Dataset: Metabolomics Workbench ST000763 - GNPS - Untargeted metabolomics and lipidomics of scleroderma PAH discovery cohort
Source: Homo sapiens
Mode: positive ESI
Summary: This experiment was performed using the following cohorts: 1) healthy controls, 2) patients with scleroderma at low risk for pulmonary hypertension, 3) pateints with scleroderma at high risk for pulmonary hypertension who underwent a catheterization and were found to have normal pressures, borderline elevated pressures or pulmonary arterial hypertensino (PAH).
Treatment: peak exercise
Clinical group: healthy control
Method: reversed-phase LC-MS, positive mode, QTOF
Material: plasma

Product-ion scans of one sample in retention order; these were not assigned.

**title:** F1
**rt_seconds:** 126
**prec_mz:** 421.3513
Peak m/z     Rel. Int.
84.083       7.4
88.110       4.3
88.118       2.8
89.063       13.3
89.112       3.8
133.086      28.5
177.111      8.7
236.096      6.2
239.148      100.0
279.223      3.4
313.997      9.8
314.011      5.4
320.198      9.0
338.188      9.3
361.224      31.6
362.174      7.7
379.233      2.9
421.346      88.3

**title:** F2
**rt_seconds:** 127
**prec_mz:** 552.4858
Peak m/z     Rel. Int.
119.085      2.2
120.088      2.0
134.065      1.2
295.198      2.5
296.199      2.6
401.208      1.3
455.135      88.8
496.344      3.4
511.197      100.0
517.422      1.1
534.226      2.2
535.287      16.2

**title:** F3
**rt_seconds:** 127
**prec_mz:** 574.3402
Peak m/z     Rel. Int.
88.113       17.0
119.087      3.9
184.073      4.2
407.208      2.4
423.215      5.1
441.315      4.8
454.187      7.6
458.141      3.6
487.218      3.3
487.239      11.6
492.352      2.4
514.106      2.7
514.209      4.6
514.332      2.9
533.175      10.9
556.427      3.0
557.293      21.4
574.343      100.0

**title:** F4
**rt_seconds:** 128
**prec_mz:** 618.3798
Peak m/z     Rel. Int.
88.113       65.7
119.085      1.3
397.202      0.8
531.274      5.6
616.412      2.2
618.377      100.0

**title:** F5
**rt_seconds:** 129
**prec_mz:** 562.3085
Peak m/z     Rel. Int.
74.098       27.4
88.113       27.8
119.084      30.7
162.955      12.1
244.994      13.7
263.128      10.2
377.087      13.2
411.179      9.9
433.160      26.3
451.159      15.5
452.158      14.5
502.265      21.8
503.256      100.0
531.250      8.6
531.279      79.2
544.479      18.1
545.316      9.1
545.426      29.5

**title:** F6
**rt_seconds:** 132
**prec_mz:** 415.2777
Peak m/z     Rel. Int.
119.086      4.6
295.194      100.0
296.199      1.1
313.206      2.5
355.217      14.3
355.250      6.8
415.281      17.8

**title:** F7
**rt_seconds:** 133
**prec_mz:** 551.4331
Peak m/z     Rel. Int.
119.086      9.7
120.088      4.7
134.068      2.1
135.075      2.4
237.170      2.3
238.166      2.3
265.128      1.6
295.194      100.0
309.128      2.7
310.133      4.1
313.204      3.0
399.200      2.0
400.217      2.1
414.189      1.6
510.246      1.5
533.227      3.8
534.284      48.1
551.434      87.1

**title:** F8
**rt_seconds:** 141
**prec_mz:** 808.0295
Peak m/z     Rel. Int.
104.107      1.8
487.281      19.1
543.342      1.3
546.353      100.0
547.357      5.0
808.038      23.8

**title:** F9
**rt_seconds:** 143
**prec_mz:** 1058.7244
Peak m/z     Rel. Int.
104.108      1.7
184.078      0.8
487.277      3.1
506.351      0.8
524.369      8.4
525.376      4.6
526.387      3.5
527.394      1.1
528.387      0.6
546.353      20.4
547.353      1.3
547.380      0.9
562.307      0.7
776.269      1.6
886.913      1.1
1047.685     0.6
1047.740     17.5
1058.721     100.0

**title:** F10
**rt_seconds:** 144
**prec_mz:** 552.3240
Peak m/z     Rel. Int.
88.113       20.1
104.107      1.0
119.089      0.8
184.072      4.9
185.077      1.0
186.079      0.7
235.149      2.4
237.167      0.7
331.145      2.3
449.265      1.4
455.141      1.8
465.225      0.6
496.342      4.7
511.197      2.5
517.426      0.9
534.387      1.6
535.293      3.9
552.324      100.0

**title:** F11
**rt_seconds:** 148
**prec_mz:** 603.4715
Peak m/z     Rel. Int.
59.064       1.0
73.078       0.7
100.113      0.7
101.109      1.3
321.210      62.6
323.276      2.3
335.123      0.6
433.148      0.7
437.176      1.1
542.250      0.7
543.374      0.6
567.403      1.3
585.437      1.4
601.559      0.9
601.587      0.6
603.472      100.0

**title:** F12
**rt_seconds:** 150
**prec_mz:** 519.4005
Peak m/z     Rel. Int.
119.092      1.2
171.101      1.2
187.156      0.9
227.134      1.0
239.165      16.7
301.208      0.8
303.230      6.8
349.189      1.3
407.179      1.4
436.240      1.4
466.380      1.9
483.375      1.0
484.339      3.9
484.373      9.6
484.395      4.2
501.388      5.3
501.413      3.0
519.403      100.0

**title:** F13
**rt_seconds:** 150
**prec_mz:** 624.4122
Peak m/z     Rel. Int.
59.063       12.5
88.116       0.7
184.069      5.8
259.010      0.6
459.380      1.7
465.196      3.8
479.195      1.7
526.289      6.2
589.438      4.7
589.467      4.7
607.385      3.8
607.485      1.9
624.412      100.0

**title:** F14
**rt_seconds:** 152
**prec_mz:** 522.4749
Peak m/z     Rel. Int.
59.068       0.5
88.112       36.7
104.108      0.8
184.073      5.2
279.232      0.6
377.095      0.7
459.393      0.6
469.376      0.9
469.392      1.4
487.415      0.9
504.408      2.6
505.230      3.5
505.253      1.0
505.409      2.1
505.430      1.3
522.471      100.0

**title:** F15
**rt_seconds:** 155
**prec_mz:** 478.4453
Peak m/z     Rel. Int.
88.076       1.9
88.113       85.4
442.374      1.1
443.348      1.1
478.446      100.0

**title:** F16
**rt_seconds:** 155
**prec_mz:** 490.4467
Peak m/z     Rel. Int.
83.096       1.3
100.113      20.3
101.063      0.9
121.104      0.5
195.124      2.6
263.058      2.2
309.207      4.7
309.215      1.6
310.217      19.3
360.196      0.9
370.227      2.6
370.274      1.8
455.349      7.8
490.443      100.0

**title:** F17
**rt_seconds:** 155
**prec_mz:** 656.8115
Peak m/z     Rel. Int.
337.024      2.8
393.087      2.2
471.127      1.7
525.182      7.1
526.185      3.6
527.186      7.7
528.189      2.0
581.242      34.1
582.245      8.7
583.247      32.6
584.250      10.9
637.305      100.0
638.307      9.2
639.312      78.9
640.313      40.5
648.293      3.2
654.334      16.9
656.809      36.0

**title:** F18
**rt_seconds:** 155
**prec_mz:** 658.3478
Peak m/z     Rel. Int.
395.107      1.7
397.100      1.5
472.134      2.5
527.191      1.8
528.185      1.8
529.194      5.5
581.244      2.4
582.263      1.9
583.249      5.2
584.253      11.8
585.253      25.6
637.304      6.9
638.306      12.3
639.306      11.2
640.315      8.5
641.317      100.0
655.341      1.3
658.338      41.1

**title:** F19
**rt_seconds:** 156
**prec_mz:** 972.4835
Peak m/z     Rel. Int.
525.176      2.8
581.242      16.9
582.243      1.7
637.303      100.0
638.309      13.5
654.331      34.6
655.331      3.1
972.479      24.9

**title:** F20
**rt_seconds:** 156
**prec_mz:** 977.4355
Peak m/z     Rel. Int.
637.301      1.9
638.294      1.1
659.286      100.0
660.286      6.1
974.358      2.2
977.435      90.8

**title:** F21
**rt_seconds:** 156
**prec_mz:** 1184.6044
Peak m/z     Rel. Int.
119.086      2.7
263.127      1.5
307.116      1.8
397.200      5.5
411.180      2.7
531.274      100.0
548.300      12.4
637.304      7.2
654.334      2.7
1184.599     44.7

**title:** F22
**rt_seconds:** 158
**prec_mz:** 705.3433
Peak m/z     Rel. Int.
69.046       11.3
163.109      0.6
175.145      1.8
179.109      0.8
184.071      1.5
219.172      1.0
620.492      2.5
637.293      1.5
642.469      1.8
644.309      2.0
644.344      1.5
645.316      20.1
645.355      3.1
659.254      1.1
663.303      2.6
664.277      1.5
664.311      1.1
705.342      100.0

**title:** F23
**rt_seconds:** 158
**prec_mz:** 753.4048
Peak m/z     Rel. Int.
58.068       1.6
88.110       2.4
116.105      3.6
116.142      12.2
117.101      17.5
117.147      3.3
553.263      9.4
637.294      3.9
637.323      3.9
638.320      3.9
655.333      2.7
659.279      4.0
693.402      4.1
693.432      1.4
735.280      5.6
735.318      2.8
753.403      100.0

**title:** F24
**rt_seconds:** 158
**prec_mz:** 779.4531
Peak m/z     Rel. Int.
84.084       3.5
143.118      37.0
143.154      100.0
654.342      4.8
659.270      4.4
659.291      1.6
659.303      4.4
660.287      1.6
717.368      3.3
719.255      2.5
719.278      5.7
719.320      2.9
719.444      1.7
737.312      2.5
738.226      3.4
738.260      11.5
762.376      8.2
762.395      6.0

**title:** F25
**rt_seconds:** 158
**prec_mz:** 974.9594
Peak m/z     Rel. Int.
525.176      2.6
581.240      14.8
582.244      2.6
584.254      1.1
637.304      100.0
638.308      15.2
639.312      6.3
640.305      2.6
641.311      1.6
654.329      21.2
655.335      4.9
656.331      2.8
659.236      2.0
659.285      75.5
660.296      6.5
966.434      2.9
966.954      2.2
974.958      80.9

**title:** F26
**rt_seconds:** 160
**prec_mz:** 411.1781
Peak m/z     Rel. Int.
59.064       3.6
80.949       3.4
88.121       3.5
102.126      5.7
105.073      2.9
133.066      35.1
135.079      7.1
309.214      9.0
310.172      13.2
310.213      33.7
351.253      10.5
353.208      5.3
370.233      5.4
394.244      3.7
394.287      8.4
394.342      1.9
394.356      3.7
411.182      100.0

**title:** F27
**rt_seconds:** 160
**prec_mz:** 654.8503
Peak m/z     Rel. Int.
337.024      2.4
393.086      1.9
469.117      1.1
525.179      6.2
526.185      6.8
581.245      17.6
582.247      31.9
637.307      32.8
638.310      100.0

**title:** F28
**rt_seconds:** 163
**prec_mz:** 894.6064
Peak m/z     Rel. Int.
119.083      1.7
151.096      34.8
307.111      1.7
347.316      42.7
363.222      1.8
364.343      100.0
397.203      1.8
411.169      1.6
433.159      1.3
531.274      15.7
548.298      3.5
553.257      10.2
554.253      2.8
592.328      1.5
834.431      1.1
894.610      30.8

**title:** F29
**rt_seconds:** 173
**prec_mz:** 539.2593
Peak m/z     Rel. Int.
107.050      4.6
115.053      0.6
131.048      1.2
131.085      3.3
133.066      0.7
141.070      1.1
144.055      1.2
145.066      0.7
159.080      22.7
175.015      6.5
231.078      5.5
253.126      2.7
389.145      0.6
483.194      13.1
504.413      2.2
521.370      0.7
522.425      5.5
539.255      100.0

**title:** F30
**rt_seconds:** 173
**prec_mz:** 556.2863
Peak m/z     Rel. Int.
107.050      2.4
131.085      1.4
159.080      16.8
175.016      4.1
231.077      4.3
253.123      2.6
357.070      1.7
371.227      2.5
373.095      2.2
483.193      9.5
539.255      100.0

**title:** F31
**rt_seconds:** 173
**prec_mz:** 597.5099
Peak m/z     Rel. Int.
59.063       51.2
137.060      25.4
245.229      12.3
263.236      15.2
281.248      80.6
299.258      17.9
317.268      48.9
403.358      38.9
404.359      100.0
455.140      65.1
537.280      46.4
544.362      16.6
544.468      15.6
561.482      51.4
562.490      85.5
579.495      97.8
580.497      16.5
597.509      49.4

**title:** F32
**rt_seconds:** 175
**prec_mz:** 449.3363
Peak m/z     Rel. Int.
59.063       100.0
88.119       3.7
102.126      6.6
372.091      10.0

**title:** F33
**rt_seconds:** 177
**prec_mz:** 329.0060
Peak m/z     Rel. Int.
80.974       5.0
88.113       6.9
98.985       100.0
107.966      4.0
141.026      3.1
162.930      4.2
174.992      41.9
176.989      23.5
242.152      4.8
251.000      26.5
252.997      43.6
268.937      5.8
270.144      12.3
284.289      8.2
294.258      2.6
312.151      11.8
312.291      5.2
329.004      91.0

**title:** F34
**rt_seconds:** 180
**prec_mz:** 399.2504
Peak m/z     Rel. Int.
57.071       2.4
59.060       2.6
59.066       1.1
88.114       5.2
101.096      1.5
119.089      2.3
158.121      1.1
161.130      1.1
199.071      16.3
213.125      1.2
256.962      9.1
299.161      22.3
338.951      2.3
338.972      7.7
364.329      4.8
381.316      5.6
382.342      8.6
399.254      100.0

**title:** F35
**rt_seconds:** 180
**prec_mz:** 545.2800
Peak m/z     Rel. Int.
144.946      1.1
165.029      4.4
183.041      14.9
229.002      31.7
295.223      2.5
361.100      2.3
379.106      10.1
435.172      100.0
485.358      1.1
527.436      1.2
545.278      50.0

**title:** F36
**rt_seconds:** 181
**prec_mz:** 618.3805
Peak m/z     Rel. Int.
88.077       1.0
88.113       48.6
119.084      1.1
161.133      0.5
263.120      0.5
337.234      0.7
397.204      0.5
411.180      0.6
531.269      3.7
559.174      0.8
573.310      0.6
618.378      100.0

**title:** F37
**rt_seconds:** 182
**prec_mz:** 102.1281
Peak m/z     Rel. Int.
53.007       0.6
58.069       1.6
60.048       54.5
60.084       32.4
61.068       0.9
74.098       0.7
102.129      100.0

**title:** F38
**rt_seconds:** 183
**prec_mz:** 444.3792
Peak m/z     Rel. Int.
59.063       16.7
88.114       7.4
100.113      5.9
102.124      3.5
185.119      5.7
309.206      3.5
315.177      20.3
323.227      8.0
324.225      14.2
324.237      7.3
363.367      8.4
381.386      4.8
384.258      5.8
399.250      4.9
427.305      27.1
427.372      4.6
427.392      3.0
444.381      100.0

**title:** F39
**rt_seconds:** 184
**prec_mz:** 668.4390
Peak m/z     Rel. Int.
59.063       7.3
309.208      5.6
310.215      9.2
323.221      11.9
324.230      11.9
338.199      1.4
383.249      2.2
413.263      1.9
507.267      1.3
539.190      1.3
564.281      1.3
569.374      2.2
569.391      2.2
608.498      20.8
637.296      1.9
651.291      1.4
651.315      3.5
668.440      100.0

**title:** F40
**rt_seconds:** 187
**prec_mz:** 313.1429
Peak m/z     Rel. Int.
65.044       2.7
91.055       100.0
121.027      4.2
127.086      3.3
149.023      99.1
170.124      2.6
183.106      2.0
205.086      29.8
239.071      10.6
295.253      1.7
296.226      3.4

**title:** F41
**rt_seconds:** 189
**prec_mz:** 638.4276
Peak m/z     Rel. Int.
59.063       15.9
294.194      1.6
299.198      0.7
394.087      0.8
453.119      1.3
509.180      1.8
525.187      0.9
581.243      0.7
582.240      5.5
582.286      0.7
593.349      1.7
593.385      1.0
621.311      11.2
638.428      100.0

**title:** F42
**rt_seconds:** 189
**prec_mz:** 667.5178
Peak m/z     Rel. Int.
309.211      16.6
323.227      29.3
365.234      0.5
383.247      3.7
607.496      30.3
649.512      0.5
665.378      0.8
667.519      100.0

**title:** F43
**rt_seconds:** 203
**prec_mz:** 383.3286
Peak m/z     Rel. Int.
59.062       3.2
88.114       4.8
100.114      1.6
130.932      1.3
147.116      1.6
172.982      1.4
201.127      1.5
223.067      1.2
249.132      1.2
282.159      1.3
323.004      4.2
323.228      27.2
325.284      3.2
334.277      3.8
341.207      1.4
365.328      1.2
366.290      2.5
383.330      100.0

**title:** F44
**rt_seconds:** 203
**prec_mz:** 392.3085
Peak m/z     Rel. Int.
57.072       2.3
71.087       3.4
113.132      2.7
114.135      1.4
121.027      1.9
149.023      100.0
150.026      51.9
167.033      12.9
168.036      7.3
262.152      2.4
279.158      4.4
280.162      9.2

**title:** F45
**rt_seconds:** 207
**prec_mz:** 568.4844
Peak m/z     Rel. Int.
81.068       2.7
133.089      7.7
177.118      2.6
265.214      3.9
279.234      15.2
425.328      8.3
433.361      5.2
479.433      6.8
487.457      11.7
497.431      24.9
508.242      2.8
508.332      6.1
515.420      3.5
515.447      24.8
533.456      91.7
551.350      4.4
551.462      54.8
568.481      100.0

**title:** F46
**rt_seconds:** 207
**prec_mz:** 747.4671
Peak m/z     Rel. Int.
163.112      3.6
177.091      7.5
276.098      11.2
294.109      3.1
382.146      5.9
400.149      7.4
438.200      11.8
456.209      5.3
488.180      4.2
506.194      38.0
544.249      3.3
562.252      42.0
600.293      2.9
600.309      4.6
618.317      100.0
674.383      39.9
730.446      25.4
747.473      70.0

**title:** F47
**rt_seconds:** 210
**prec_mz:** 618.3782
Peak m/z     Rel. Int.
88.113       22.1
506.198      0.7
531.279      1.3
559.158      0.8
618.375      100.0

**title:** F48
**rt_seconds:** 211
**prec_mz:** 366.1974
Peak m/z     Rel. Int.
88.112       53.3
109.101      2.1
127.089      1.6
181.071      6.0
201.049      10.7
223.108      7.3
235.159      2.6
257.210      2.3
279.094      100.0
282.180      1.9
283.173      1.9
324.180      4.7
331.262      1.9
348.326      7.1
349.235      2.3
349.289      3.8
349.312      4.2
366.200      38.0

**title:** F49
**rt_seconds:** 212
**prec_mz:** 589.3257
Peak m/z     Rel. Int.
59.063       12.7
198.120      0.7
199.135      0.9
199.142      0.5
281.244      0.8
383.327      0.7
413.252      3.7
413.279      0.8
421.776      0.5
469.221      0.5
478.062      1.1
529.358      0.6
545.153      0.9
554.422      0.6
572.305      0.9
572.322      1.2
589.329      100.0

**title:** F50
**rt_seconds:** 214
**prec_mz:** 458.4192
Peak m/z     Rel. Int.
88.113       90.5
89.119       4.5
155.030      6.2
173.041      12.3
285.167      13.2
286.169      8.4
315.181      7.1
337.242      3.6
381.331      4.3
397.298      11.0
398.293      100.0
409.344      4.0
416.282      4.1
423.261      3.9
423.376      11.4
441.320      16.2
441.397      4.6
458.420      90.0

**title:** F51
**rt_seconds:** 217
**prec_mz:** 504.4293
Peak m/z     Rel. Int.
59.063       3.9
88.113       6.8
114.091      3.6
133.066      4.4
149.024      7.5
164.084      4.3
165.091      7.9
187.146      7.3
205.127      3.9
327.298      4.0
337.217      4.9
353.210      6.0
391.288      12.8
428.364      100.0
446.373      45.2
469.357      6.9
487.290      4.1
504.428      60.2

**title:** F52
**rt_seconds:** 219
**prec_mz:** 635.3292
Peak m/z     Rel. Int.
163.112      2.2
215.144      0.8
219.174      4.9
223.049      1.1
241.194      1.1
271.204      1.9
279.113      1.5
297.129      0.7
335.178      1.6
361.098      2.0
411.073      1.0
417.160      0.6
467.138      6.3
523.202      15.5
579.264      22.5
635.324      100.0

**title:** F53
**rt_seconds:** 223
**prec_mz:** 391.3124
Peak m/z     Rel. Int.
57.073       2.7
71.087       4.2
113.133      3.3
121.029      2.2
149.023      100.0
167.034      16.3
261.148      3.5
279.159      9.7

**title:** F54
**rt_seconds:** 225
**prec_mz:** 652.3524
Peak m/z     Rel. Int.
89.064       3.7
184.072      4.4
261.107      14.0
261.127      3.8
262.113      6.4
338.968      3.4
407.192      3.8
413.258      8.6
414.281      8.6
467.142      7.1
523.197      6.1
579.273      9.8
592.337      9.5
592.376      3.4
611.391      4.6
617.483      3.5
635.275      4.3
635.323      100.0

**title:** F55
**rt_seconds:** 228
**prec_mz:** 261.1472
Peak m/z     Rel. Int.
98.976       100.0
99.978       19.6
121.097      8.5
140.003      23.0
141.006      13.7
141.039      4.2
158.996      14.6
159.035      27.7
159.997      13.0
160.006      3.7
160.039      32.9
174.101      10.6
177.082      3.8
201.020      6.8
201.042      8.2
201.064      26.9
219.123      16.6
220.060      7.1

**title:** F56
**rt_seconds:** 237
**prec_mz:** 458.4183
Peak m/z     Rel. Int.
88.113       100.0
173.044      5.6
197.164      3.4
285.166      6.1
286.174      7.1
335.322      6.9
352.334      5.3
353.336      8.0
363.322      4.3
381.301      9.0
391.357      3.0
397.296      9.6
398.295      58.0
409.332      4.6
440.342      2.8
441.264      4.1
441.346      36.7
458.420      83.0

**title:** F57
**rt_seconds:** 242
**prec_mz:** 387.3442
Peak m/z     Rel. Int.
59.064       5.7
85.066       14.3
88.109       6.9
173.128      25.9
215.139      18.8
267.272      7.9
300.188      7.8
313.275      7.3
327.082      36.7
327.104      5.8
328.190      12.1
346.299      6.4
369.336      69.7
370.137      10.6
370.204      10.0
370.344      7.5
370.363      6.2
387.343      100.0

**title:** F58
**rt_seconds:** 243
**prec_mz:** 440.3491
Peak m/z     Rel. Int.
88.114       23.4
89.063       7.3
102.133      6.1
107.071      11.8
198.991      4.7
259.943      6.4
303.288      100.0
311.131      4.4
353.218      8.4
353.322      4.4
353.329      4.6
405.373      38.0
422.305      5.1
423.239      17.5
423.328      40.4
423.377      31.5
423.428      4.1
440.355      89.9

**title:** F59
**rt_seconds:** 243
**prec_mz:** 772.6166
Peak m/z     Rel. Int.
89.060       0.5
133.082      0.9
177.107      0.7
184.072      4.7
341.349      0.7
382.309      0.5
391.283      0.6
413.270      2.4
414.260      1.5
414.277      1.4
459.276      0.7
503.291      0.8
631.493      0.9
710.651      1.0
711.579      1.6
754.533      1.7
755.593      11.2
772.615      100.0

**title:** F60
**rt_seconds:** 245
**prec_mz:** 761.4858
Peak m/z     Rel. Int.
179.106      4.3
203.143      1.4
219.174      84.3
632.331      1.5
688.395      3.4
744.453      11.6
761.483      100.0
